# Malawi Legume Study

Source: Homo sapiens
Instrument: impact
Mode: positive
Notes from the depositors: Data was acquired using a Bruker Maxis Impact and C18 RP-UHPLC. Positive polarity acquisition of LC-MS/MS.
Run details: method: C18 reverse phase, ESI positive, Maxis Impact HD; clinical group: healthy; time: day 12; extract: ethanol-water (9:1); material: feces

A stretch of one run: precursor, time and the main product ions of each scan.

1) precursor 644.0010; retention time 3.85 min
LOW ABUNDANCE (<10%): m/z 111.052 / 177.059 / 183.062 / 205.112 / 210.971 / 223.047 / 241.065 / 265.135 / 299.026 / 344.178 / 351.079 / 385.066 / 417.776 / 472.859 / 549.516 / 559.328 / 611.221 / 625.288 / 642.387
LESS ABUNDANT (10-40%): m/z 169.121 / 174.029 / 258.016 / 260.007 / 288.048 / 341.971 / 450.235 / 460.488 / 495.419 / 502.871 / 522.543 / 537.253 / 553.032 / 557.803 / 587.418 / 619.237
ABUNDANT (>40%): m/z 644.008

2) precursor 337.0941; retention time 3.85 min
LESS ABUNDANT (10-40%): m/z 196.975 / 222.944 / 243.090 / 245.962 / 250.939 / 256.995 / 292.238 / 309.980 / 315.159 / 322.148 / 327.892
ABUNDANT (>40%): m/z 117.989 / 154.996 / 182.031 / 189.060 / 196.078 / 237.032 / 251.100 / 259.126 / 261.090 / 277.151 / 283.158 / 288.945 / 313.202 / 316.092 / 324.152 / 327.264

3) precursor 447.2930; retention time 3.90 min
LOW ABUNDANCE (<10%): m/z 96.077 / 115.962 / 135.117 / 160.922 / 166.053 / 168.901 / 172.077 / 177.051 / 177.134 / 181.031 / 205.160 / 214.176 / 218.049 / 229.198 / 237.889 / 245.151 / 250.881 / 273.217 / 287.032 / 295.135 / 295.911 / 331.990 / 343.113 / 357.078 / 360.012 / 372.963 / 380.113 / 387.144 / 390.134 / 391.016 / 417.050 / 428.311 / 430.354
LESS ABUNDANT (10-40%): m/z 165.091 / 430.326
ABUNDANT (>40%): m/z 447.292

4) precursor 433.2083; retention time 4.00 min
LOW ABUNDANCE (<10%): m/z 84.078 / 95.859 / 104.047 / 117.076 / 127.051 / 138.125 / 148.034 / 159.118 / 166.016 / 166.081 / 230.190 / 242.067 / 243.119 / 255.209 / 273.223 / 275.204 / 330.385 / 339.224 / 352.108 / 353.043 / 354.010 / 371.214 / 373.087 / 379.061 / 382.157 / 386.874 / 398.227 / 401.236 / 407.164 / 413.330 / 414.232 / 418.369 / 431.113
LESS ABUNDANT (10-40%): m/z 415.345
ABUNDANT (>40%): m/z 414.336 / 433.210

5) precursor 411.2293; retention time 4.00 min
LOW ABUNDANCE (<10%): m/z 99.990 / 102.057 / 124.035 / 144.088 / 177.062 / 216.127 / 219.095 / 230.084 / 243.012 / 254.167 / 265.055 / 286.083 / 295.102 / 309.091 / 335.868 / 352.960 / 355.248 / 357.178 / 358.096 / 363.230 / 378.986 / 380.855 / 383.281 / 390.885 / 394.433 / 409.087 / 409.313
LESS ABUNDANT (10-40%): m/z 143.086 / 233.161 / 246.094 / 265.959 / 336.251 / 372.209 / 408.755
ABUNDANT (>40%): m/z 131.050 / 411.226

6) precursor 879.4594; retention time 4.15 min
LOW ABUNDANCE (<10%): m/z 196.069 / 224.135 / 248.110 / 270.142 / 327.173 / 332.215 / 362.173 / 413.160 / 435.204 / 435.230 / 451.819 / 465.193 / 490.348 / 507.191 / 532.062 / 606.329 / 631.231 / 658.157 / 749.514 / 778.182 / 779.481
LESS ABUNDANT (10-40%): m/z 83.026 / 265.156 / 391.042 / 434.207 / 506.233 / 507.233 / 508.236 / 632.311 / 633.314 / 744.136 / 756.396 / 877.454
ABUNDANT (>40%): m/z 177.056 / 631.314 / 879.469

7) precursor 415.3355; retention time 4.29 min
LESS ABUNDANT (10-40%): m/z 86.097 / 111.072 / 130.836 / 146.970 / 151.016 / 163.110 / 210.045 / 245.144 / 271.199 / 291.023 / 313.063 / 350.236 / 353.982 / 372.164 / 387.947 / 412.969 / 413.389
ABUNDANT (>40%): m/z 126.124 / 127.109 / 131.089 / 133.101 / 141.105 / 149.009 / 170.998 / 171.116 / 214.183 / 242.971 / 253.201 / 268.029 / 277.213 / 347.919 / 352.077 / 380.961 / 394.159 / 397.327 / 415.330

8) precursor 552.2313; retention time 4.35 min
LOW ABUNDANCE (<10%): m/z 135.118 / 195.048 / 199.088 / 201.031 / 205.169 / 231.070 / 239.122 / 243.209 / 255.094 / 265.101 / 283.041 / 284.118 / 295.125 / 319.153 / 347.082 / 347.155 / 408.872 / 427.026 / 431.132 / 458.120 / 471.071 / 510.992 / 511.113 / 511.452 / 513.199
LESS ABUNDANT (10-40%): m/z 173.135 / 395.221 / 413.237 / 414.236 / 431.248 / 493.185 / 511.036 / 511.207 / 530.213 / 531.210
ABUNDANT (>40%): m/z 529.213

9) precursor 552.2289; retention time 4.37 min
LOW ABUNDANCE (<10%): m/z 99.991 / 136.925 / 159.054 / 177.043 / 202.165 / 234.126 / 236.013 / 269.113 / 297.258 / 333.993 / 337.987 / 345.071 / 395.152 / 396.234 / 414.236 / 414.261 / 414.779 / 431.247 / 458.980 / 476.928 / 492.263 / 502.095 / 507.355 / 511.136 / 529.144 / 531.224 / 533.307 / 541.477
LESS ABUNDANT (10-40%): m/z 357.276 / 395.230 / 413.232 / 493.195 / 494.208 / 511.201 / 530.217
ABUNDANT (>40%): m/z 529.213

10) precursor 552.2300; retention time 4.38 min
LOW ABUNDANCE (<10%): m/z 161.138 / 163.147 / 222.131 / 295.847 / 302.217 / 317.077 / 331.138 / 365.173 / 372.907 / 392.054 / 393.223 / 396.233 / 408.711 / 414.234 / 429.225 / 432.265 / 449.240 / 454.240 / 460.162 / 471.161 / 494.208 / 501.766 / 511.166 / 512.211 / 513.218 / 529.123 / 531.185 / 547.228
LESS ABUNDANT (10-40%): m/z 395.219 / 493.192 / 511.203 / 530.218 / 531.222
ABUNDANT (>40%): m/z 413.237 / 431.249 / 529.215

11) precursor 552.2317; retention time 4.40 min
LOW ABUNDANCE (<10%): m/z 90.978 / 159.046 / 168.191 / 281.107 / 317.144 / 329.227 / 397.199 / 415.244 / 418.842 / 449.260 / 474.573 / 495.195 / 496.373 / 510.826 / 527.416 / 549.364
LESS ABUNDANT (10-40%): m/z 147.119 / 161.142 / 331.152 / 349.058 / 349.167 / 396.232 / 414.236 / 431.243 / 450.253 / 485.508 / 494.195 / 513.212 / 531.217 / 547.226
ABUNDANT (>40%): m/z 395.229 / 413.232 / 493.191 / 511.207 / 529.214 / 530.213

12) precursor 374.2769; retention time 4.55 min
LOW ABUNDANCE (<10%): m/z 119.085 / 131.086 / 133.101 / 143.085 / 145.101 / 147.116 / 157.101 / 159.117 / 161.132 / 171.117 / 173.132 / 183.117 / 185.132 / 187.148 / 197.132 / 199.149 / 209.132 / 211.146 / 213.164 / 227.143 / 227.179 / 239.179 / 245.153 / 246.156 / 247.168 / 254.202 / 255.209 / 261.185 / 273.185 / 319.243 / 337.252 / 338.254 / 357.270 / 374.277
LESS ABUNDANT (10-40%): m/z 356.266
ABUNDANT (>40%): m/z 355.263
